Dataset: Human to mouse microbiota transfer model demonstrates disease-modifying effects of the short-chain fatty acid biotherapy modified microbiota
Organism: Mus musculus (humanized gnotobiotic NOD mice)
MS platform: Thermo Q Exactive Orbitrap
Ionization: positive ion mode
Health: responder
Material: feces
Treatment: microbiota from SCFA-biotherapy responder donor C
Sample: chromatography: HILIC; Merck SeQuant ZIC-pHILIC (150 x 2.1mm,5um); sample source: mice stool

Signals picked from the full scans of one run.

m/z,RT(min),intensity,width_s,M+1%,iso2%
309.0376,6.45,2.3e6,57,-,-
266.1247,6.46,1.2e6,37,-,-
298.0969,6.49,1.2e6,55,-,-
118.0864,6.51,1.4e6,87,-,-
248.1142,6.63,2.4e6,82,-,-
274.1003,6.77,1.6e6,53,-,-
155.0818,6.85,2.4e6,82,-,-
158.0816,6.86,3.0e6,78,-,-
295.0801,6.86,2.1e6,67,-,-
124.0395,6.97,1.8e6,50,-,-
128.9537,6.98,1.3e6,62,-,-
130.1593,7.06,1.2e6,105,-,-
303.1705,7.08,1.1e6,26,-,-
615.3165,7.23,1.2e6,26,37,-
400.2451,7.24,1.0e6,40,-,-
103.0867,7.30,1.2e6,12,-,-
586.3418,7.32,1.9e6,23,-,-
276.1961,7.41,2.3e6,61,20,-
144.9825,7.44,3.6e6,18,-,-
271.0608,7.46,5.3e6,16,17,-
146.9807,7.46,1.4e6,14,-,-
231.1707,7.46,1.4e6,9,-,-
518.3495,7.46,1.2e6,16,31,-
379.2117,7.49,1.6e6,8,-,-
431.2776,7.49,1.5e6,11,40,-
274.1077,7.50,1.1e6,12,-,-
362.2542,7.52,4.1e6,5,15,-
452.3220,7.52,1.7e6,67,-,-
391.2850,7.52,1.2e6,11,-,-
327.2169,7.52,1.1e6,6,-,-
349.2583,7.52,1.1e6,5,-,-
291.1941,7.53,2.2e6,6,-,-
423.2750,7.53,1.7e6,5,-,-
607.3140,7.53,1.6e6,5,-,-
376.1414,7.55,2.5e6,10,-,-
149.0747,7.55,1.2e6,6,-,-
393.2259,7.55,1.1e6,5,-,-
549.3237,7.55,1.1e6,7,-,-
520.3397,7.56,5.4e6,7,28,-
522.3557,7.56,5.1e6,8,35,-
239.1395,7.56,4.9e6,12,-,-
568.3406,7.56,3.6e6,9,34,-
480.3463,7.56,3.3e6,8,-,-
701.4948,7.56,2.7e6,6,43,-
611.2677,7.56,2.4e6,11,-,-
238.0715,7.56,2.0e6,14,-,-
113.3349,7.56,1.3e6,5,-,-
506.3605,7.56,1.1e6,8,-,-
544.3398,7.56,1.1e6,6,-,-
256.0689,7.56,1.1e6,7,-,-
651.3596,7.56,1.0e6,5,-,-
480.3095,7.58,2.6e6,8,-,-
464.3133,7.58,2.2e6,6,-,-
453.8462,7.58,2.1e6,5,-,-
316.3219,7.58,1.5e6,6,-,-
466.3286,7.58,1.4e6,5,-,-
359.1807,7.58,1.1e6,5,-,-
313.1184,7.59,3.5e6,11,-,-
321.1446,7.59,2.6e6,73,-,-
394.1504,7.59,1.3e6,6,-,-
235.1082,7.61,5.6e6,6,-,-
482.3611,7.61,3.3e6,6,-,-
364.1389,7.61,3.1e6,18,-,-
279.1347,7.61,3.0e6,33,-,-
280.1176,7.61,2.8e6,13,-,-
281.0920,7.61,2.7e6,9,-,-
362.1236,7.61,2.2e6,32,-,-
482.3245,7.61,2.2e6,5,-,-
350.1230,7.61,2.2e6,14,-,-
363.1553,7.61,2.1e6,13,-,-
319.1658,7.61,1.7e6,7,-,-
236.1129,7.61,1.7e6,10,-,-
251.1393,7.61,1.7e6,15,-,-
369.1666,7.61,1.6e6,9,-,-
423.1777,7.61,1.6e6,19,-,-
498.2890,7.61,1.6e6,11,-,-
408.1658,7.61,1.5e6,5,-,-
300.2901,7.61,1.5e6,17,-,-
350.1568,7.61,1.4e6,8,-,-
396.1286,7.61,1.3e6,33,-,-
328.1570,7.61,1.1e6,8,-,-
326.1587,7.62,4.8e6,7,-,-
380.1337,7.62,4.7e6,11,-,-
169.0977,7.62,4.5e6,5,-,-
336.2294,7.62,4.0e6,7,-,-
340.1381,7.62,3.8e6,14,-,-
168.1136,7.62,3.6e6,5,-,-
468.3071,7.62,3.4e6,8,-,-
219.0868,7.62,3.3e6,9,-,-
351.1546,7.62,3.3e6,14,-,-
155.0819,7.62,3.2e6,5,-,-
266.1247,7.62,3.1e6,5,-,-
296.1485,7.62,3.1e6,7,-,-
438.2987,7.62,3.1e6,6,-,-
253.0711,7.62,2.8e6,10,-,-
287.1394,7.62,2.8e6,6,-,-
303.1712,7.62,2.8e6,6,-,-
212.1282,7.62,2.7e6,7,-,-
268.1301,7.62,2.7e6,7,-,-
308.1125,7.62,2.6e6,36,-,-
254.1502,7.62,2.6e6,5,-,-
338.1603,7.62,2.5e6,5,-,-
336.1442,7.62,2.5e6,9,-,-
307.1656,7.62,2.4e6,10,-,-
277.1180,7.62,2.1e6,6,-,-
330.1546,7.62,2.1e6,15,-,-
384.1649,7.62,2.1e6,6,-,-
276.0891,7.62,2.1e6,38,-,-
304.1185,7.62,1.9e6,13,-,-
478.2935,7.62,1.9e6,7,-,-
341.1509,7.62,1.9e6,5,-,-
278.1391,7.62,1.8e6,9,-,-
242.1391,7.62,1.8e6,10,-,-
348.1445,7.62,1.8e6,7,-,-
339.1919,7.62,1.7e6,10,-,-
336.1929,7.62,1.7e6,5,-,-
270.1461,7.62,1.7e6,11,-,-
378.1551,7.62,1.7e6,6,-,-
386.1236,7.62,1.7e6,6,-,-
305.1497,7.62,1.7e6,15,-,-
280.1544,7.62,1.6e6,9,-,-
291.1331,7.62,1.6e6,8,-,-
240.1348,7.62,1.6e6,15,-,-
417.2026,7.62,1.6e6,5,-,-
405.1659,7.62,1.5e6,23,-,-
326.2089,7.62,1.5e6,15,-,-
331.1297,7.62,1.4e6,6,-,-
372.1653,7.62,1.4e6,19,-,-
218.0824,7.62,1.3e6,5,-,-
378.1189,7.62,1.3e6,12,-,-
234.1130,7.62,1.1e6,5,-,-
286.1646,7.62,1.1e6,5,-,-
316.1189,7.62,1.1e6,6,-,-
248.1143,7.64,5.7e6,7,-,-
323.1236,7.64,5.3e6,6,25,-
142.0866,7.64,5.2e6,11,-,-
639.3246,7.64,5.0e6,13,35,-
352.1532,7.64,4.0e6,4,-,-
317.1134,7.64,3.7e6,15,31,-
334.2383,7.64,3.6e6,6,-,-
208.1338,7.64,3.5e6,5,-,-
314.1231,7.64,3.5e6,28,-,-
338.1366,7.64,3.5e6,5,-,-
336.2530,7.64,3.4e6,5,-,-
412.2455,7.64,3.3e6,4,-,-
263.1394,7.64,3.0e6,16,-,-
237.1239,7.64,2.9e6,9,-,-
208.0974,7.64,2.9e6,9,-,-
337.1760,7.64,2.8e6,12,-,-
452.3128,7.64,2.8e6,7,-,-
293.1494,7.64,2.8e6,7,-,-
196.1338,7.64,2.8e6,5,-,-
374.2453,7.64,2.7e6,4,-,-
361.1400,7.64,2.6e6,8,-,-
206.1183,7.64,2.6e6,5,-,-
209.0927,7.64,2.6e6,7,-,-
266.1392,7.64,2.6e6,9,-,-
350.2081,7.64,2.5e6,5,-,-
258.1457,7.64,2.5e6,8,-,-
332.1974,7.64,2.5e6,5,-,-
318.3007,7.64,2.4e6,13,-,-
353.1705,7.64,2.4e6,39,-,-
154.0868,7.64,2.4e6,8,-,-
220.0976,7.64,2.4e6,15,-,-
379.1504,7.64,2.3e6,12,-,-
276.1233,7.64,2.3e6,24,-,-
344.2801,7.64,2.3e6,5,-,-
306.1335,7.64,2.2e6,16,-,-
273.1228,7.64,2.2e6,12,-,-
250.1442,7.64,2.1e6,9,-,-
188.1287,7.64,2.1e6,5,-,-
334.1292,7.64,2.0e6,14,-,-
285.1243,7.64,1.9e6,5,-,-
381.1665,7.64,1.9e6,15,-,-
277.1549,7.64,1.8e6,8,-,-
368.1705,7.64,1.8e6,8,-,-
308.1498,7.64,1.7e6,8,-,-
290.1389,7.64,1.7e6,7,-,-
357.1451,7.64,1.7e6,5,-,-
253.1552,7.64,1.6e6,22,-,-
375.1560,7.64,1.6e6,14,-,-
192.1025,7.64,1.6e6,5,-,-
198.1131,7.64,1.6e6,23,-,-
244.0983,7.64,1.5e6,6,-,-
407.1813,7.64,1.5e6,8,-,-
246.1129,7.64,1.5e6,5,-,-
288.1229,7.64,1.5e6,9,-,-
356.1333,7.64,1.5e6,95,-,-
364.1875,7.64,1.4e6,7,-,-
227.1395,7.64,1.4e6,17,-,-
302.1597,7.64,1.3e6,21,-,-
528.3821,7.64,1.3e6,18,-,-
332.1140,7.64,1.3e6,7,-,-
318.1552,7.64,1.3e6,11,-,-
380.2190,7.64,1.2e6,6,-,-
436.1606,7.64,1.2e6,7,-,-
207.1134,7.64,1.2e6,5,-,-
345.1452,7.64,1.2e6,11,-,-
412.1610,7.64,1.2e6,16,-,-
379.1864,7.64,1.2e6,6,-,-
